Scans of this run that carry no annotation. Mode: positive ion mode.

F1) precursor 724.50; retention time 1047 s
Mz=184.072 relInt=24
Mz=459.248 relInt=6
Mz=475.225 relInt=15
Mz=496.341 relInt=9
Mz=518.325 relInt=16
Mz=519.322 relInt=7
Mz=534.293 relInt=100
Mz=535.299 relInt=34
Mz=536.303 relInt=12
Mz=701.131 relInt=7
Mz=701.561 relInt=6
Mz=703.581 relInt=18
Mz=704.562 relInt=9
Mz=705.496 relInt=7
Mz=707.253 relInt=8
Mz=707.447 relInt=6
Mz=716.430 relInt=6
Mz=721.355 relInt=5

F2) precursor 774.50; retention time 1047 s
Mz=104.106 relInt=6
Mz=459.251 relInt=5
Mz=475.221 relInt=11
Mz=496.340 relInt=5
Mz=518.323 relInt=31
Mz=519.334 relInt=7
Mz=534.298 relInt=100
Mz=535.304 relInt=33
Mz=536.306 relInt=10
Mz=752.447 relInt=5
Mz=753.481 relInt=16
Mz=754.504 relInt=7
Mz=756.104 relInt=5
Mz=758.224 relInt=6
Mz=759.208 relInt=5
Mz=760.233 relInt=8
Mz=761.223 relInt=6
Mz=763.498 relInt=5

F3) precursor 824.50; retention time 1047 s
Mz=475.221 relInt=7
Mz=496.347 relInt=3
Mz=518.323 relInt=38
Mz=519.327 relInt=13
Mz=534.298 relInt=100
Mz=535.303 relInt=32
Mz=536.301 relInt=17
Mz=818.366 relInt=5

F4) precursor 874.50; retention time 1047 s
Mz=475.222 relInt=10
Mz=496.339 relInt=13
Mz=497.343 relInt=4
Mz=518.319 relInt=25
Mz=519.325 relInt=6
Mz=534.297 relInt=100
Mz=535.300 relInt=34
Mz=536.293 relInt=17
Mz=852.559 relInt=3
Mz=856.513 relInt=4
Mz=862.040 relInt=3
Mz=868.488 relInt=6
Mz=871.503 relInt=4

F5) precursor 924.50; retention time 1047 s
Mz=454.279 relInt=4
Mz=475.221 relInt=6
Mz=496.340 relInt=58
Mz=497.344 relInt=11
Mz=518.321 relInt=24
Mz=519.322 relInt=9
Mz=520.324 relInt=4
Mz=534.296 relInt=100
Mz=535.297 relInt=32
Mz=536.295 relInt=15
Mz=905.965 relInt=6
Mz=906.470 relInt=6
Mz=908.556 relInt=4
Mz=910.487 relInt=6
Mz=916.593 relInt=4
Mz=916.662 relInt=4
Mz=920.501 relInt=5
Mz=922.010 relInt=4

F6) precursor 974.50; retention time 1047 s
Mz=104.105 relInt=4
Mz=184.071 relInt=8
Mz=478.331 relInt=12
Mz=479.326 relInt=5
Mz=496.337 relInt=100
Mz=497.341 relInt=57
Mz=498.345 relInt=16
Mz=510.356 relInt=4
Mz=518.319 relInt=18
Mz=519.322 relInt=6
Mz=534.296 relInt=58
Mz=535.295 relInt=18
Mz=536.299 relInt=7
Mz=599.439 relInt=16
Mz=600.442 relInt=5
Mz=972.624 relInt=3

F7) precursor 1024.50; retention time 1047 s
Mz=475.221 relInt=5
Mz=496.341 relInt=3
Mz=518.321 relInt=18
Mz=519.325 relInt=7
Mz=534.296 relInt=58
Mz=535.299 relInt=29
Mz=536.297 relInt=13
Mz=1002.664 relInt=4
Mz=1003.161 relInt=5
Mz=1003.660 relInt=4
Mz=1013.658 relInt=100
Mz=1014.662 relInt=51
Mz=1015.669 relInt=21
Mz=1016.667 relInt=7

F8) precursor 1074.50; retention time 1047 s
Mz=475.223 relInt=5
Mz=496.335 relInt=12
Mz=518.320 relInt=18
Mz=519.330 relInt=4
Mz=534.297 relInt=100
Mz=535.302 relInt=36
Mz=536.293 relInt=17
Mz=1013.664 relInt=8
Mz=1029.631 relInt=9
Mz=1030.637 relInt=5
Mz=1053.632 relInt=4
Mz=1059.609 relInt=5
Mz=1063.677 relInt=5
Mz=1065.689 relInt=6
Mz=1070.267 relInt=4
Mz=1070.666 relInt=5
Mz=1071.619 relInt=13
Mz=1072.623 relInt=10

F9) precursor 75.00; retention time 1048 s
Mz=50.017 relInt=5
Mz=52.027 relInt=3
Mz=53.002 relInt=15
Mz=53.039 relInt=6
Mz=55.055 relInt=9
Mz=59.049 relInt=100
Mz=60.052 relInt=14
Mz=60.079 relInt=4
Mz=65.037 relInt=4
Mz=69.045 relInt=25
Mz=70.059 relInt=4
Mz=72.079 relInt=3

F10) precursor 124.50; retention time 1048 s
Mz=55.056 relInt=7
Mz=58.066 relInt=58
Mz=59.050 relInt=16
Mz=59.073 relInt=17
Mz=65.039 relInt=26
Mz=72.082 relInt=11
Mz=73.065 relInt=13
Mz=77.040 relInt=10
Mz=91.055 relInt=7
Mz=107.078 relInt=11
Mz=108.084 relInt=12
Mz=109.012 relInt=7
Mz=115.057 relInt=9
Mz=116.038 relInt=7
Mz=118.087 relInt=100
Mz=119.091 relInt=15
Mz=121.031 relInt=20
Mz=122.094 relInt=9

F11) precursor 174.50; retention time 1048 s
Mz=55.052 relInt=27
Mz=73.063 relInt=30
Mz=77.038 relInt=31
Mz=93.066 relInt=30
Mz=102.089 relInt=21
Mz=105.068 relInt=28
Mz=107.047 relInt=22
Mz=109.063 relInt=22
Mz=121.031 relInt=21
Mz=121.093 relInt=21
Mz=133.092 relInt=33
Mz=135.041 relInt=35
Mz=135.098 relInt=35
Mz=149.022 relInt=62
Mz=158.152 relInt=100
Mz=159.080 relInt=20
Mz=163.038 relInt=39
Mz=170.099 relInt=28

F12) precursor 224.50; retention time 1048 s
Mz=91.052 relInt=30
Mz=93.071 relInt=23
Mz=119.087 relInt=22
Mz=129.069 relInt=35
Mz=141.002 relInt=19
Mz=145.100 relInt=26
Mz=149.023 relInt=93
Mz=159.063 relInt=49
Mz=161.107 relInt=40
Mz=163.101 relInt=17
Mz=165.053 relInt=38
Mz=177.056 relInt=26
Mz=205.158 relInt=100
Mz=206.194 relInt=20
Mz=207.162 relInt=32
Mz=211.206 relInt=20
Mz=217.107 relInt=28
Mz=220.182 relInt=38

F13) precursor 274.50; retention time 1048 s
Mz=57.069 relInt=3
Mz=121.028 relInt=3
Mz=149.022 relInt=100
Mz=150.025 relInt=10
Mz=201.047 relInt=3
Mz=205.086 relInt=7
Mz=249.187 relInt=4
Mz=256.300 relInt=13

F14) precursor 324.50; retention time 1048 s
Mz=91.055 relInt=16
Mz=165.061 relInt=5
Mz=212.238 relInt=19
Mz=213.242 relInt=4
Mz=227.205 relInt=5
Mz=237.112 relInt=6
Mz=277.218 relInt=12
Mz=293.213 relInt=9
Mz=294.216 relInt=6
Mz=295.231 relInt=9
Mz=304.302 relInt=100
Mz=305.303 relInt=22
Mz=306.305 relInt=5
Mz=307.238 relInt=4
Mz=308.241 relInt=5
Mz=313.249 relInt=5
Mz=314.343 relInt=4
Mz=318.281 relInt=5

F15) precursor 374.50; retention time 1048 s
Mz=85.029 relInt=42
Mz=105.071 relInt=41
Mz=121.066 relInt=23
Mz=129.056 relInt=31
Mz=149.024 relInt=100
Mz=249.112 relInt=23
Mz=277.220 relInt=21
Mz=296.293 relInt=77
Mz=327.255 relInt=27
Mz=351.193 relInt=25
Mz=351.292 relInt=34
Mz=365.282 relInt=30
Mz=366.302 relInt=20
Mz=367.187 relInt=21
Mz=368.322 relInt=24
Mz=369.173 relInt=44
Mz=371.245 relInt=22
Mz=372.322 relInt=22

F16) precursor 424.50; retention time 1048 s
Mz=105.069 relInt=27
Mz=113.058 relInt=19
Mz=133.092 relInt=17
Mz=149.025 relInt=20
Mz=179.108 relInt=18
Mz=185.117 relInt=100
Mz=271.206 relInt=18
Mz=297.237 relInt=17
Mz=397.312 relInt=29
Mz=403.209 relInt=24
Mz=405.151 relInt=42
Mz=407.148 relInt=29
Mz=407.270 relInt=23
Mz=415.321 relInt=23
Mz=416.329 relInt=25
Mz=419.316 relInt=18
Mz=420.328 relInt=18
Mz=422.319 relInt=28

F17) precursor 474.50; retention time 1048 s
Mz=86.095 relInt=6
Mz=104.105 relInt=32
Mz=105.109 relInt=8
Mz=124.998 relInt=9
Mz=166.062 relInt=6
Mz=184.072 relInt=100
Mz=185.075 relInt=32
Mz=186.077 relInt=5
Mz=258.109 relInt=11
Mz=313.273 relInt=22
Mz=314.278 relInt=5
Mz=419.255 relInt=7

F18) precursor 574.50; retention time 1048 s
Mz=104.108 relInt=13
Mz=184.075 relInt=25
Mz=339.291 relInt=8
Mz=459.250 relInt=12
Mz=466.306 relInt=8
Mz=478.338 relInt=8
Mz=496.345 relInt=100
Mz=497.344 relInt=37
Mz=518.323 relInt=41
Mz=519.333 relInt=13
Mz=525.246 relInt=8
Mz=534.296 relInt=27
Mz=535.305 relInt=10
Mz=563.320 relInt=10
Mz=568.340 relInt=7
Mz=569.348 relInt=7
Mz=570.360 relInt=28
Mz=571.359 relInt=17

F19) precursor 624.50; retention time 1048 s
Mz=104.107 relInt=7
Mz=355.067 relInt=15
Mz=475.222 relInt=21
Mz=476.223 relInt=5
Mz=496.338 relInt=11
Mz=518.326 relInt=14
Mz=534.296 relInt=100
Mz=535.299 relInt=39
Mz=536.296 relInt=14
Mz=537.300 relInt=6
Mz=557.163 relInt=5
Mz=602.283 relInt=5
Mz=608.234 relInt=10
Mz=610.186 relInt=23
Mz=611.187 relInt=16
Mz=612.180 relInt=13
Mz=616.178 relInt=36
Mz=617.177 relInt=14

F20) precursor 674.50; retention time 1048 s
Mz=104.105 relInt=6
Mz=227.198 relInt=5
Mz=341.018 relInt=4
Mz=429.086 relInt=13
Mz=475.221 relInt=15
Mz=476.226 relInt=5
Mz=496.338 relInt=7
Mz=518.318 relInt=8
Mz=534.295 relInt=100
Mz=535.296 relInt=29
Mz=536.296 relInt=14
Mz=616.177 relInt=22
Mz=617.180 relInt=7
Mz=657.431 relInt=5
Mz=665.440 relInt=4
Mz=666.199 relInt=4
Mz=668.192 relInt=7
Mz=669.466 relInt=4

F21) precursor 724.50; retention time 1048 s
Mz=184.073 relInt=23
Mz=459.247 relInt=6
Mz=475.225 relInt=14
Mz=496.337 relInt=15
Mz=518.315 relInt=15
Mz=534.291 relInt=100
Mz=535.293 relInt=37
Mz=536.299 relInt=14
Mz=703.573 relInt=17
Mz=704.563 relInt=12
Mz=705.539 relInt=7
Mz=706.375 relInt=6
Mz=706.534 relInt=7
Mz=708.422 relInt=5
Mz=715.503 relInt=8
Mz=719.473 relInt=5
Mz=720.463 relInt=5
Mz=721.404 relInt=6

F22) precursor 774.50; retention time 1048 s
Mz=104.109 relInt=6
Mz=184.075 relInt=4
Mz=459.251 relInt=5
Mz=475.224 relInt=10
Mz=496.342 relInt=15
Mz=518.325 relInt=34
Mz=519.327 relInt=13
Mz=534.302 relInt=100
Mz=535.301 relInt=29
Mz=536.300 relInt=13
Mz=537.298 relInt=4
Mz=753.482 relInt=10
Mz=754.481 relInt=6
Mz=755.529 relInt=4
Mz=756.098 relInt=4
Mz=758.230 relInt=6
Mz=760.092 relInt=4
Mz=767.517 relInt=4

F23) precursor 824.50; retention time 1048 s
Mz=459.250 relInt=4
Mz=475.227 relInt=7
Mz=518.325 relInt=40
Mz=519.327 relInt=12
Mz=520.325 relInt=4
Mz=534.299 relInt=100
Mz=535.303 relInt=30
Mz=536.304 relInt=14
Mz=814.046 relInt=3
Mz=818.374 relInt=6
Mz=819.365 relInt=4

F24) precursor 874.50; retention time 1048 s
Mz=104.105 relInt=3
Mz=475.227 relInt=5
Mz=496.337 relInt=9
Mz=518.320 relInt=24
Mz=519.328 relInt=4
Mz=534.294 relInt=100
Mz=535.297 relInt=23
Mz=536.291 relInt=14
Mz=537.295 relInt=3
Mz=854.385 relInt=3
Mz=868.495 relInt=4
Mz=869.506 relInt=5
Mz=872.498 relInt=4

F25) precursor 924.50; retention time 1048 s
Mz=475.220 relInt=8
Mz=496.339 relInt=56
Mz=497.339 relInt=14
Mz=498.343 relInt=4
Mz=518.318 relInt=22
Mz=519.315 relInt=10
Mz=534.291 relInt=100
Mz=535.297 relInt=29
Mz=536.294 relInt=15
Mz=537.290 relInt=4
Mz=908.828 relInt=4
Mz=916.563 relInt=4

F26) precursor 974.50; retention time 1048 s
Mz=104.107 relInt=5
Mz=184.073 relInt=8
Mz=475.222 relInt=3
Mz=478.329 relInt=12
Mz=479.326 relInt=4
Mz=496.338 relInt=100
Mz=497.342 relInt=63
Mz=498.346 relInt=15
Mz=510.351 relInt=4
Mz=518.325 relInt=15
Mz=519.323 relInt=4
Mz=534.296 relInt=61
Mz=535.299 relInt=18
Mz=536.295 relInt=7
Mz=599.441 relInt=18
Mz=600.439 relInt=5
Mz=971.609 relInt=4

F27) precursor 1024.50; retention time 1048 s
Mz=475.222 relInt=5
Mz=496.340 relInt=5
Mz=518.320 relInt=19
Mz=519.322 relInt=7
Mz=534.294 relInt=55
Mz=535.298 relInt=26
Mz=536.297 relInt=13
Mz=1002.659 relInt=5
Mz=1003.162 relInt=5
Mz=1003.664 relInt=5
Mz=1013.656 relInt=100
Mz=1014.662 relInt=55
Mz=1015.669 relInt=23
Mz=1016.663 relInt=6

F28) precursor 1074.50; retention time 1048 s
Mz=475.218 relInt=7
Mz=496.339 relInt=10
Mz=518.320 relInt=13
Mz=534.296 relInt=100
Mz=535.303 relInt=30
Mz=536.302 relInt=12
Mz=1013.643 relInt=8
Mz=1014.675 relInt=7
Mz=1029.628 relInt=9
Mz=1037.590 relInt=5
Mz=1053.556 relInt=5
Mz=1063.687 relInt=6
Mz=1064.671 relInt=6
Mz=1065.676 relInt=6
Mz=1066.699 relInt=5
Mz=1067.697 relInt=9
Mz=1071.621 relInt=14
Mz=1072.622 relInt=9

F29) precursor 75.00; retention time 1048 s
Mz=53.001 relInt=21
Mz=53.038 relInt=7
Mz=55.052 relInt=8
Mz=59.049 relInt=100
Mz=60.049 relInt=9
Mz=60.081 relInt=7
Mz=61.030 relInt=10
Mz=69.044 relInt=15
Mz=70.064 relInt=11
Mz=72.081 relInt=3

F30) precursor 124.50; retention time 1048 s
Mz=58.065 relInt=52
Mz=59.048 relInt=31
Mz=59.072 relInt=17
Mz=65.037 relInt=12
Mz=72.081 relInt=14
Mz=73.064 relInt=17
Mz=77.038 relInt=14
Mz=79.053 relInt=18
Mz=91.054 relInt=9
Mz=107.076 relInt=8
Mz=109.010 relInt=10
Mz=115.060 relInt=10
Mz=118.085 relInt=100
Mz=119.088 relInt=12
Mz=120.078 relInt=9
Mz=121.028 relInt=19
Mz=121.084 relInt=10
Mz=122.096 relInt=10

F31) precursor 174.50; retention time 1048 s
Mz=73.064 relInt=22
Mz=93.064 relInt=14
Mz=103.050 relInt=14
Mz=115.056 relInt=15
Mz=117.060 relInt=20
Mz=133.067 relInt=15
Mz=133.093 relInt=14
Mz=135.042 relInt=30
Mz=135.107 relInt=16
Mz=149.021 relInt=38
Mz=151.108 relInt=15
Mz=156.080 relInt=15
Mz=157.115 relInt=21
Mz=158.099 relInt=22
Mz=158.153 relInt=100
Mz=162.116 relInt=16
Mz=163.037 relInt=18
Mz=170.095 relInt=18

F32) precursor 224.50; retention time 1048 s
Mz=57.069 relInt=16
Mz=69.071 relInt=16
Mz=93.070 relInt=21
Mz=147.114 relInt=19
Mz=149.025 relInt=80
Mz=158.028 relInt=16
Mz=159.067 relInt=23
Mz=161.098 relInt=16
Mz=165.058 relInt=27
Mz=173.078 relInt=17
Mz=191.110 relInt=16
Mz=205.160 relInt=100
Mz=207.160 relInt=15
Mz=209.096 relInt=16
Mz=211.207 relInt=32
Mz=219.177 relInt=21
Mz=220.182 relInt=35
Mz=221.192 relInt=19

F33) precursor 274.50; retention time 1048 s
Mz=57.070 relInt=5
Mz=121.028 relInt=3
Mz=149.024 relInt=100
Mz=150.027 relInt=10
Mz=201.044 relInt=4
Mz=205.088 relInt=6
Mz=219.187 relInt=3
Mz=249.187 relInt=7
Mz=253.184 relInt=3
Mz=256.263 relInt=4
Mz=256.301 relInt=13
Mz=270.283 relInt=4

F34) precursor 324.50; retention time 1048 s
Mz=58.065 relInt=4
Mz=91.054 relInt=16
Mz=95.087 relInt=4
Mz=133.094 relInt=5
Mz=155.071 relInt=4
Mz=212.240 relInt=14
Mz=213.246 relInt=4
Mz=237.116 relInt=5
Mz=277.218 relInt=11
Mz=278.223 relInt=6
Mz=293.216 relInt=12
Mz=295.229 relInt=9
Mz=304.302 relInt=100
Mz=305.304 relInt=29
Mz=306.309 relInt=4
Mz=311.221 relInt=4
Mz=312.228 relInt=4
Mz=314.343 relInt=5

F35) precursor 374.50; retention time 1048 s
Mz=85.027 relInt=31
Mz=105.068 relInt=30
Mz=149.023 relInt=100
Mz=173.150 relInt=27
Mz=267.001 relInt=28
Mz=275.257 relInt=25
Mz=276.229 relInt=23
Mz=277.223 relInt=24
Mz=296.295 relInt=62
Mz=327.252 relInt=29
Mz=335.282 relInt=27
Mz=341.245 relInt=28
Mz=355.070 relInt=48
Mz=367.188 relInt=26
Mz=369.172 relInt=25
Mz=371.102 relInt=38
Mz=371.248 relInt=36
Mz=372.320 relInt=31

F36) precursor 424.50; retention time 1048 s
Mz=105.070 relInt=52
Mz=113.060 relInt=39
Mz=149.021 relInt=45
Mz=247.131 relInt=49
Mz=359.296 relInt=37
Mz=379.302 relInt=40
Mz=395.300 relInt=38
Mz=397.311 relInt=73
Mz=398.321 relInt=44
Mz=400.339 relInt=44
Mz=403.200 relInt=42
Mz=403.298 relInt=37
Mz=404.396 relInt=41
Mz=407.137 relInt=37
Mz=409.286 relInt=90
Mz=415.313 relInt=100
Mz=419.311 relInt=49
Mz=422.299 relInt=65

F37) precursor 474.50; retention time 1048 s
Mz=60.079 relInt=3
Mz=86.095 relInt=7
Mz=104.105 relInt=38
Mz=105.109 relInt=9
Mz=124.998 relInt=10
Mz=166.062 relInt=7
Mz=184.072 relInt=100
Mz=185.074 relInt=27
Mz=186.077 relInt=5
Mz=258.110 relInt=12
Mz=313.272 relInt=25
Mz=314.277 relInt=6
Mz=419.253 relInt=8

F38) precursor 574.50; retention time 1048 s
Mz=104.107 relInt=11
Mz=184.076 relInt=23
Mz=339.293 relInt=7
Mz=459.250 relInt=13
Mz=466.303 relInt=8
Mz=478.329 relInt=7
Mz=496.344 relInt=100
Mz=497.343 relInt=37
Mz=498.343 relInt=6
Mz=509.278 relInt=6
Mz=518.321 relInt=33
Mz=519.323 relInt=13
Mz=525.239 relInt=7
Mz=534.300 relInt=23
Mz=535.298 relInt=8
Mz=558.298 relInt=7
Mz=570.354 relInt=28
Mz=571.360 relInt=8

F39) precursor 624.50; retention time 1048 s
Mz=104.107 relInt=7
Mz=355.071 relInt=11
Mz=356.072 relInt=4
Mz=475.225 relInt=17
Mz=496.341 relInt=11
Mz=518.322 relInt=11
Mz=534.296 relInt=100
Mz=535.302 relInt=31
Mz=536.298 relInt=14
Mz=602.279 relInt=5
Mz=608.227 relInt=16
Mz=610.200 relInt=19
Mz=611.182 relInt=14
Mz=612.194 relInt=8
Mz=613.417 relInt=5
Mz=614.185 relInt=5
Mz=616.179 relInt=31
Mz=617.177 relInt=13

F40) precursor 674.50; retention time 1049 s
Mz=104.105 relInt=6
Mz=184.074 relInt=4
Mz=355.065 relInt=5
Mz=429.088 relInt=8
Mz=475.219 relInt=13
Mz=477.225 relInt=5
Mz=496.345 relInt=9
Mz=518.317 relInt=10
Mz=519.326 relInt=4
Mz=534.297 relInt=100
Mz=535.297 relInt=34
Mz=536.302 relInt=15
Mz=608.232 relInt=4
Mz=616.178 relInt=24
Mz=617.178 relInt=6
Mz=654.137 relInt=6
Mz=660.481 relInt=5
Mz=666.190 relInt=7

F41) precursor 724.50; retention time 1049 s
Mz=104.108 relInt=7
Mz=184.075 relInt=33
Mz=323.260 relInt=7
Mz=459.248 relInt=6
Mz=475.222 relInt=18
Mz=496.344 relInt=8
Mz=518.320 relInt=17
Mz=519.332 relInt=7
Mz=534.297 relInt=100
Mz=535.301 relInt=24
Mz=536.296 relInt=13
Mz=609.236 relInt=8
Mz=702.367 relInt=8
Mz=702.478 relInt=11
Mz=703.576 relInt=24
Mz=707.425 relInt=7
Mz=709.407 relInt=15
Mz=720.465 relInt=6

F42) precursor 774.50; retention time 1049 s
Mz=104.108 relInt=5
Mz=184.074 relInt=4
Mz=459.244 relInt=7
Mz=475.226 relInt=10
Mz=496.343 relInt=6
Mz=518.320 relInt=31
Mz=519.324 relInt=11
Mz=534.296 relInt=100
Mz=535.298 relInt=24
Mz=536.292 relInt=14
Mz=753.496 relInt=7
Mz=754.475 relInt=5
Mz=756.088 relInt=4
Mz=756.517 relInt=5
Mz=758.076 relInt=4
Mz=758.225 relInt=6
Mz=760.218 relInt=4
Mz=762.218 relInt=4

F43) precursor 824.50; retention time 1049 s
Mz=475.220 relInt=7
Mz=496.338 relInt=8
Mz=518.320 relInt=39
Mz=519.325 relInt=10
Mz=534.294 relInt=100
Mz=535.297 relInt=40
Mz=536.295 relInt=15

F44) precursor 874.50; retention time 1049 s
Mz=104.105 relInt=4
Mz=475.223 relInt=8
Mz=496.340 relInt=18
Mz=497.345 relInt=5
Mz=518.324 relInt=18
Mz=519.333 relInt=7
Mz=534.297 relInt=100
Mz=535.301 relInt=40
Mz=536.295 relInt=13
Mz=537.293 relInt=4
Mz=866.510 relInt=5
Mz=868.500 relInt=3
Mz=869.514 relInt=4
Mz=872.521 relInt=3

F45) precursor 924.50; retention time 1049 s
Mz=475.229 relInt=7
Mz=496.344 relInt=64
Mz=497.346 relInt=19
Mz=518.321 relInt=27
Mz=519.328 relInt=6
Mz=534.299 relInt=100
Mz=535.302 relInt=41
Mz=536.300 relInt=17
Mz=537.302 relInt=4
Mz=904.539 relInt=4
Mz=918.510 relInt=4

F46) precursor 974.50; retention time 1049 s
Mz=104.108 relInt=3
Mz=184.074 relInt=7
Mz=475.228 relInt=3
Mz=478.331 relInt=11
Mz=479.330 relInt=3
Mz=496.340 relInt=100
Mz=497.345 relInt=53
Mz=498.347 relInt=14
Mz=510.353 relInt=6
Mz=518.321 relInt=16
Mz=519.324 relInt=6
Mz=534.296 relInt=63
Mz=535.305 relInt=20
Mz=536.294 relInt=7
Mz=599.435 relInt=15
Mz=600.440 relInt=6
Mz=950.625 relInt=4

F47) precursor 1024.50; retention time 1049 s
Mz=475.221 relInt=5
Mz=496.340 relInt=5
Mz=518.321 relInt=18
Mz=519.321 relInt=8
Mz=534.294 relInt=58
Mz=535.298 relInt=26
Mz=536.296 relInt=13
Mz=1002.655 relInt=4
Mz=1003.159 relInt=6
Mz=1003.660 relInt=5
Mz=1013.654 relInt=100
Mz=1014.659 relInt=56
Mz=1015.663 relInt=20
Mz=1016.662 relInt=8

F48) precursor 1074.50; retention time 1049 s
Mz=475.222 relInt=5
Mz=496.337 relInt=10
Mz=518.316 relInt=16
Mz=534.295 relInt=100
Mz=535.298 relInt=42
Mz=536.296 relInt=14
Mz=584.320 relInt=5
Mz=1013.647 relInt=9
Mz=1014.662 relInt=6
Mz=1029.635 relInt=10
Mz=1030.651 relInt=5
Mz=1054.612 relInt=5
Mz=1059.607 relInt=5
Mz=1063.666 relInt=17
Mz=1064.670 relInt=9
Mz=1066.689 relInt=6
Mz=1071.619 relInt=15
Mz=1072.633 relInt=10

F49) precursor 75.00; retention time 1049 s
Mz=53.001 relInt=17
Mz=53.038 relInt=9
Mz=56.050 relInt=6
Mz=58.029 relInt=6
Mz=59.049 relInt=100
Mz=60.082 relInt=12
Mz=61.029 relInt=15
Mz=65.034 relInt=4
Mz=69.044 relInt=25
Mz=72.079 relInt=7

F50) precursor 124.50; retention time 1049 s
Mz=58.065 relInt=73
Mz=59.049 relInt=41
Mz=59.073 relInt=12
Mz=65.037 relInt=28
Mz=67.049 relInt=9
Mz=72.081 relInt=10
Mz=73.065 relInt=16
Mz=77.039 relInt=9
Mz=79.055 relInt=9
Mz=91.053 relInt=14
Mz=107.074 relInt=12
Mz=108.085 relInt=8
Mz=109.011 relInt=11
Mz=109.059 relInt=11
Mz=118.087 relInt=100
Mz=119.086 relInt=10
Mz=121.030 relInt=12
Mz=122.029 relInt=14

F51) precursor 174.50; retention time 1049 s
Mz=89.062 relInt=15
Mz=102.092 relInt=18
Mz=115.051 relInt=16
Mz=133.067 relInt=17
Mz=135.045 relInt=30
Mz=135.104 relInt=18
Mz=149.023 relInt=56
Mz=150.031 relInt=15
Mz=152.139 relInt=14
Mz=153.129 relInt=15
Mz=156.085 relInt=15
Mz=158.155 relInt=100
Mz=159.159 relInt=17
Mz=161.094 relInt=30
Mz=162.111 relInt=27
Mz=163.042 relInt=24
Mz=163.133 relInt=17
Mz=170.098 relInt=17

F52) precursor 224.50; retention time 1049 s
Mz=57.070 relInt=20
Mz=77.040 relInt=25
Mz=91.055 relInt=20
Mz=93.070 relInt=26
Mz=133.103 relInt=23
Mz=145.103 relInt=21
Mz=149.025 relInt=80
Mz=159.067 relInt=34
Mz=165.057 relInt=23
Mz=177.129 relInt=22
Mz=205.161 relInt=100
Mz=206.163 relInt=20
Mz=207.178 relInt=23
Mz=211.111 relInt=19
Mz=217.108 relInt=19
Mz=219.179 relInt=26
Mz=220.189 relInt=25
Mz=222.116 relInt=26

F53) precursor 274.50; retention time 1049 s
Mz=57.070 relInt=5
Mz=121.027 relInt=4
Mz=133.093 relInt=3
Mz=149.023 relInt=100
Mz=150.025 relInt=11
Mz=165.055 relInt=3
Mz=201.044 relInt=4
Mz=205.086 relInt=7
Mz=249.184 relInt=13
Mz=251.200 relInt=3
Mz=253.179 relInt=5
Mz=256.300 relInt=19
Mz=257.300 relInt=5
Mz=270.278 relInt=4
Mz=270.316 relInt=4

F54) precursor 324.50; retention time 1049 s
Mz=58.066 relInt=5
Mz=91.055 relInt=18
Mz=107.083 relInt=4
Mz=147.080 relInt=6
Mz=209.119 relInt=11
Mz=212.240 relInt=20
Mz=237.116 relInt=7
Mz=277.219 relInt=31
Mz=279.236 relInt=5
Mz=293.209 relInt=12
Mz=295.227 relInt=13
Mz=296.282 relInt=4
Mz=304.303 relInt=100
Mz=305.308 relInt=29
Mz=311.225 relInt=6
Mz=312.326 relInt=4
Mz=314.346 relInt=6
Mz=315.203 relInt=8

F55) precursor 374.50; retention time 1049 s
Mz=85.028 relInt=30
Mz=105.070 relInt=36
Mz=149.022 relInt=100
Mz=267.001 relInt=42
Mz=282.277 relInt=26
Mz=296.296 relInt=59
Mz=327.253 relInt=32
Mz=331.242 relInt=24
Mz=339.242 relInt=26
Mz=341.238 relInt=59
Mz=351.209 relInt=40
Mz=351.306 relInt=31
Mz=355.067 relInt=81
Mz=357.069 relInt=25
Mz=365.282 relInt=23
Mz=366.306 relInt=30
Mz=367.190 relInt=28
Mz=369.172 relInt=24

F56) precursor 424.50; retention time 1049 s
Mz=105.069 relInt=54
Mz=147.074 relInt=48
Mz=179.106 relInt=45
Mz=185.116 relInt=48
Mz=247.134 relInt=46
Mz=253.201 relInt=39
Mz=327.251 relInt=39
Mz=357.285 relInt=43
Mz=383.286 relInt=53
Mz=385.300 relInt=41
Mz=397.312 relInt=100
Mz=401.312 relInt=45
Mz=404.264 relInt=50
Mz=415.261 relInt=49
Mz=415.319 relInt=52
Mz=416.317 relInt=76
Mz=419.313 relInt=74
Mz=422.321 relInt=58

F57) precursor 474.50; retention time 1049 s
Mz=60.081 relInt=3
Mz=86.096 relInt=7
Mz=104.107 relInt=37
Mz=105.110 relInt=8
Mz=124.999 relInt=10
Mz=166.062 relInt=7
Mz=184.072 relInt=100
Mz=185.075 relInt=27
Mz=186.076 relInt=5
Mz=258.110 relInt=13
Mz=313.273 relInt=24
Mz=314.279 relInt=7
Mz=419.256 relInt=8

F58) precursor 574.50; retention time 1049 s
Mz=104.107 relInt=14
Mz=184.072 relInt=23
Mz=339.289 relInt=6
Mz=459.243 relInt=12
Mz=475.220 relInt=5
Mz=478.330 relInt=8
Mz=496.339 relInt=100
Mz=497.340 relInt=30
Mz=509.262 relInt=6
Mz=518.321 relInt=33
Mz=519.320 relInt=8
Mz=525.237 relInt=11
Mz=534.294 relInt=18
Mz=554.383 relInt=5
Mz=568.336 relInt=17
Mz=569.338 relInt=10
Mz=570.355 relInt=26
Mz=571.360 relInt=8

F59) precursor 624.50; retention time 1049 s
Mz=104.105 relInt=7
Mz=355.067 relInt=12
Mz=475.221 relInt=17
Mz=496.337 relInt=11
Mz=518.318 relInt=17
Mz=534.296 relInt=100
Mz=535.298 relInt=34
Mz=536.295 relInt=16
Mz=602.280 relInt=6
Mz=608.221 relInt=15
Mz=609.230 relInt=5
Mz=610.187 relInt=25
Mz=611.191 relInt=12
Mz=612.184 relInt=8
Mz=613.422 relInt=5
Mz=614.182 relInt=6
Mz=616.178 relInt=32
Mz=617.175 relInt=13

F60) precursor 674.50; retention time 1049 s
Mz=104.107 relInt=6
Mz=227.201 relInt=5
Mz=355.071 relInt=4
Mz=429.089 relInt=6
Mz=475.223 relInt=16
Mz=496.349 relInt=5
Mz=518.330 relInt=11
Mz=519.324 relInt=7
Mz=534.300 relInt=100
Mz=535.300 relInt=29
Mz=536.293 relInt=13
Mz=616.179 relInt=20
Mz=617.193 relInt=10
Mz=651.381 relInt=4
Mz=653.426 relInt=7
Mz=654.123 relInt=5
Mz=661.197 relInt=4
Mz=666.191 relInt=5

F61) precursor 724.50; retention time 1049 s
Mz=184.074 relInt=31
Mz=439.344 relInt=6
Mz=475.216 relInt=10
Mz=496.342 relInt=7
Mz=518.320 relInt=13
Mz=534.298 relInt=100
Mz=535.302 relInt=40
Mz=536.302 relInt=14
Mz=701.560 relInt=6
Mz=703.578 relInt=26
Mz=704.594 relInt=7
Mz=709.469 relInt=6
Mz=710.191 relInt=9
Mz=713.402 relInt=7
Mz=715.526 relInt=7
Mz=718.613 relInt=6
Mz=719.476 relInt=8
Mz=722.494 relInt=8

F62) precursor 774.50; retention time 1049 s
Mz=104.107 relInt=6
Mz=184.073 relInt=4
Mz=459.243 relInt=7
Mz=475.219 relInt=11
Mz=496.335 relInt=7
Mz=518.320 relInt=37
Mz=519.320 relInt=11
Mz=534.295 relInt=100
Mz=535.296 relInt=37
Mz=536.295 relInt=17
Mz=753.481 relInt=13
Mz=756.074 relInt=7
Mz=756.557 relInt=4
Mz=756.589 relInt=4
Mz=758.231 relInt=4
Mz=758.549 relInt=6
Mz=760.217 relInt=4
Mz=767.542 relInt=4

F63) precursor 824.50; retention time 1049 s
Mz=475.217 relInt=7
Mz=496.337 relInt=4
Mz=518.317 relInt=38
Mz=519.321 relInt=13
Mz=534.292 relInt=100
Mz=535.296 relInt=29
Mz=536.291 relInt=13
Mz=537.297 relInt=3

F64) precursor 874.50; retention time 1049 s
Mz=475.216 relInt=8
Mz=496.338 relInt=18
Mz=497.352 relInt=4
Mz=518.321 relInt=21
Mz=519.320 relInt=5
Mz=534.298 relInt=100
Mz=535.300 relInt=35
Mz=536.298 relInt=16
Mz=537.297 relInt=5
Mz=577.512 relInt=4
Mz=742.168 relInt=3
Mz=860.527 relInt=3
Mz=868.516 relInt=4

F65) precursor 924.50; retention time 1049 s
Mz=475.222 relInt=6
Mz=496.339 relInt=37
Mz=497.344 relInt=9
Mz=518.318 relInt=20
Mz=519.327 relInt=6
Mz=534.294 relInt=100
Mz=535.297 relInt=25
Mz=536.294 relInt=16
Mz=537.305 relInt=5
Mz=903.735 relInt=3
Mz=906.454 relInt=3
Mz=907.296 relInt=4
Mz=908.522 relInt=5
Mz=910.488 relInt=6
Mz=915.497 relInt=3
Mz=921.487 relInt=4
Mz=922.029 relInt=5
Mz=922.430 relInt=5

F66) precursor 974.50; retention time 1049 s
Mz=104.107 relInt=4
Mz=184.074 relInt=9
Mz=478.330 relInt=14
Mz=479.334 relInt=4
Mz=496.339 relInt=100
Mz=497.344 relInt=55
Mz=498.343 relInt=17
Mz=510.357 relInt=5
Mz=518.322 relInt=12
Mz=519.324 relInt=3
Mz=534.296 relInt=45
Mz=535.297 relInt=18
Mz=536.294 relInt=6
Mz=599.437 relInt=17
Mz=600.441 relInt=8

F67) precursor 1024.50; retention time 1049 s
Mz=475.222 relInt=6
Mz=496.338 relInt=8
Mz=518.319 relInt=19
Mz=519.321 relInt=8
Mz=534.293 relInt=67
Mz=535.297 relInt=66
Mz=536.297 relInt=17
Mz=991.666 relInt=6
Mz=992.672 relInt=4
Mz=1002.666 relInt=3
Mz=1003.154 relInt=4
Mz=1003.656 relInt=4
Mz=1013.652 relInt=100
Mz=1014.658 relInt=54
Mz=1015.660 relInt=24
Mz=1016.661 relInt=7

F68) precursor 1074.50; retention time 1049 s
Mz=496.337 relInt=12
Mz=518.322 relInt=15
Mz=534.294 relInt=100
Mz=535.297 relInt=30
Mz=536.293 relInt=11
Mz=584.315 relInt=7
Mz=1013.643 relInt=6
Mz=1014.670 relInt=5
Mz=1029.630 relInt=10
Mz=1030.627 relInt=5
Mz=1052.540 relInt=6
Mz=1053.587 relInt=9
Mz=1063.662 relInt=25
Mz=1064.677 relInt=17
Mz=1065.676 relInt=6
Mz=1066.687 relInt=7
Mz=1071.605 relInt=14
Mz=1072.607 relInt=12

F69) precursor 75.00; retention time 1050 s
Mz=51.021 relInt=3
Mz=53.003 relInt=18
Mz=53.040 relInt=7
Mz=55.052 relInt=7
Mz=56.051 relInt=7
Mz=59.050 relInt=100
Mz=60.047 relInt=6
Mz=60.080 relInt=8
Mz=61.031 relInt=12
Mz=65.040 relInt=4
Mz=69.044 relInt=22
Mz=70.064 relInt=6
Mz=72.047 relInt=4
Mz=72.078 relInt=9

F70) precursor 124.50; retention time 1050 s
Mz=58.065 relInt=60
Mz=59.050 relInt=36
Mz=59.072 relInt=16
Mz=65.039 relInt=19
Mz=72.081 relInt=15
Mz=73.065 relInt=24
Mz=77.039 relInt=13
Mz=91.053 relInt=13
Mz=93.062 relInt=16
Mz=107.076 relInt=8
Mz=108.082 relInt=9
Mz=115.062 relInt=9
Mz=116.076 relInt=16
Mz=118.087 relInt=100
Mz=119.082 relInt=13
Mz=120.082 relInt=8
Mz=121.027 relInt=13
Mz=122.097 relInt=8

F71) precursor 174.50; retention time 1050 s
Mz=73.065 relInt=39
Mz=93.067 relInt=23
Mz=105.071 relInt=23
Mz=133.067 relInt=23
Mz=135.046 relInt=47
Mz=135.099 relInt=24
Mz=142.073 relInt=21
Mz=149.023 relInt=100
Mz=150.023 relInt=18
Mz=156.080 relInt=28
Mz=158.098 relInt=31
Mz=158.154 relInt=88
Mz=159.158 relInt=18
Mz=162.103 relInt=19
Mz=163.122 relInt=17
Mz=164.111 relInt=29
Mz=170.096 relInt=24
Mz=171.154 relInt=18

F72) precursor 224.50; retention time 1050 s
Mz=57.069 relInt=22
Mz=91.055 relInt=25
Mz=121.026 relInt=23
Mz=129.071 relInt=25
Mz=131.081 relInt=21
Mz=133.099 relInt=19
Mz=149.023 relInt=78
Mz=159.066 relInt=42
Mz=161.097 relInt=24
Mz=165.054 relInt=28
Mz=177.058 relInt=23
Mz=178.111 relInt=21
Mz=205.158 relInt=100
Mz=211.148 relInt=33
Mz=211.211 relInt=19
Mz=217.107 relInt=21
Mz=219.175 relInt=25
Mz=220.184 relInt=32

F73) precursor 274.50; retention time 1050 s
Mz=57.068 relInt=4
Mz=121.027 relInt=3
Mz=149.022 relInt=100
Mz=150.026 relInt=10
Mz=157.098 relInt=3
Mz=201.045 relInt=4
Mz=205.084 relInt=6
Mz=249.184 relInt=9
Mz=253.190 relInt=3
Mz=256.299 relInt=19

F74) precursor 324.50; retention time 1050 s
Mz=91.053 relInt=12
Mz=121.102 relInt=5
Mz=147.081 relInt=30
Mz=209.117 relInt=16
Mz=212.237 relInt=18
Mz=237.116 relInt=15
Mz=239.234 relInt=6
Mz=269.142 relInt=8
Mz=277.218 relInt=20
Mz=279.231 relInt=7
Mz=293.214 relInt=17
Mz=295.231 relInt=8
Mz=296.233 relInt=6
Mz=304.302 relInt=100
Mz=305.304 relInt=27
Mz=311.229 relInt=6
Mz=313.243 relInt=7
Mz=314.343 relInt=5

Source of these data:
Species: Homo sapiens
Mass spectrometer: TripleTOF 5600+
Study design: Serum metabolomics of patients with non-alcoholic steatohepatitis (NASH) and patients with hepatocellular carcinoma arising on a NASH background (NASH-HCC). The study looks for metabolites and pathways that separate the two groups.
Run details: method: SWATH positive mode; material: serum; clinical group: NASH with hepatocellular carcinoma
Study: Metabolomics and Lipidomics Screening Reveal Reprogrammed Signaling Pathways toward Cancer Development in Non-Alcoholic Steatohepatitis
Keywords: NASH, HCC, Cancer, Metabolomics
Accession: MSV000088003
